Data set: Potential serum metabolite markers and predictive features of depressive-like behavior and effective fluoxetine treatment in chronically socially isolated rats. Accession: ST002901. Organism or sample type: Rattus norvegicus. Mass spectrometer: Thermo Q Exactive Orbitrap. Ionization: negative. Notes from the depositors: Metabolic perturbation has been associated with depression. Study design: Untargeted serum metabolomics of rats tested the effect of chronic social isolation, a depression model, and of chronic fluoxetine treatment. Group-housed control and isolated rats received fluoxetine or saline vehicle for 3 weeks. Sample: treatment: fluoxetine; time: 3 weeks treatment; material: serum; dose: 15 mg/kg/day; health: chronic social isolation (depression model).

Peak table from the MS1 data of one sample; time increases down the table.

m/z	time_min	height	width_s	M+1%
218.072	5.27	4.7e4	17	-
107.025	5.27	4.6e4	77	-
305.069	5.27	4.5e4	13	-
281.091	5.27	4.3e4	17	-
175.019	5.27	3.8e4	40	-
223.050	5.27	3.6e4	17	-
311.168	5.27	3.6e4	43	-
481.157	5.27	3.3e4	17	-
162.979	5.27	3.3e4	43	-
204.088	5.27	3.2e4	43	-
380.175	5.27	3.1e4	63	-
255.088	5.27	3.0e4	27	-
153.020	5.27	2.6e4	13	-
94.926	5.27	2.6e4	27	-
249.078	5.27	2.5e4	13	-
204.945	5.27	2.4e4	33	-
309.174	5.27	2.4e4	27	-
124.973	5.27	2.3e4	53	-
173.007	5.27	2.1e4	30	-
135.031	5.27	2.1e4	20	-
556.331	5.27	2.0e4	20	-
400.082	5.27	2.0e4	20	-
330.092	5.27	1.9e4	13	-
263.077	5.27	1.8e4	20	-
164.976	5.27	1.7e4	27	-
303.072	5.27	1.6e4	20	-
69.035	5.27	1.6e4	67	-
236.060	5.27	1.5e4	17	-
112.018	5.27	1.5e4	46	-
423.129	5.27	1.4e4	13	-
99.046	5.27	1.4e4	43	-
377.146	5.27	1.3e4	20	-
202.073	5.27	1.3e4	30	-
105.049	5.27	1.2e4	27	-
165.031	5.27	9.6e3	56	-
119.948	5.32	4.4e4	40	-
337.039	5.32	4.3e4	30	-
421.135	5.32	4.2e4	17	-
234.008	5.32	3.9e4	17	-
92.929	5.32	3.4e4	27	-
